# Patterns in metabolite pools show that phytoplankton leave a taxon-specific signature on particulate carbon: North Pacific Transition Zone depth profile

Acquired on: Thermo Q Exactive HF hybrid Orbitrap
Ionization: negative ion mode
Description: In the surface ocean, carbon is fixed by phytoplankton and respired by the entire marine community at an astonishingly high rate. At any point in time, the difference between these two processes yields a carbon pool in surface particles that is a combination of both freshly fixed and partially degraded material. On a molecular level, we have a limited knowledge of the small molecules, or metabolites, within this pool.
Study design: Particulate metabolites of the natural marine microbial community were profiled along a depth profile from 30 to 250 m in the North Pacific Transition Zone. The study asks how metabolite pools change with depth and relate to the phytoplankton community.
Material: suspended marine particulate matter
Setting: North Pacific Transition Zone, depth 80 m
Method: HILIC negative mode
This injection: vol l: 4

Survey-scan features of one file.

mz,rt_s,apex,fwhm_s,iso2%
61.017,571,7.1e5,5,-
60.967,573,7.3e5,5,-
60.983,575,4.9e5,12,-
132.867,576,3.5e6,36,-
134.864,576,2.4e6,71,-
136.862,576,9.8e5,70,-
131.889,577,9.6e5,16,-
60.967,580,5.4e5,5,-
132.056,583,4.6e5,13,-
129.892,587,1.2e6,27,-
106.040,588,2.9e6,10,-
107.035,588,6.1e5,5,-
132.867,593,2.9e6,8,-
78.918,593,1.2e6,5,-
114.935,593,7.6e5,56,-
194.804,602,4.6e5,95,-
133.886,605,4.7e5,40,-
94.924,609,4.4e5,45,-
61.987,610,1.3e6,15,-
80.916,610,1.2e6,34,-
92.927,610,6.4e5,46,-
132.867,611,2.0e6,5,-
96.969,615,2.9e7,92,-
98.966,616,1.1e7,92,-
132.867,617,1.8e6,17,-
92.927,619,6.2e5,9,-
246.058,620,4.3e6,17,35
196.065,620,1.0e6,18,-
110.925,621,3.4e6,71,-
114.919,627,6.2e5,66,-
112.922,629,2.7e6,71,-
111.926,631,4.3e5,52,-
92.927,632,6.6e5,23,-
94.924,633,4.2e5,29,-
133.886,634,5.5e5,28,-
61.996,642,4.6e5,4,-
132.867,647,4.5e5,9,-
92.927,648,5.1e5,10,-
301.983,649,9.0e5,35,-
303.980,649,7.0e5,40,-
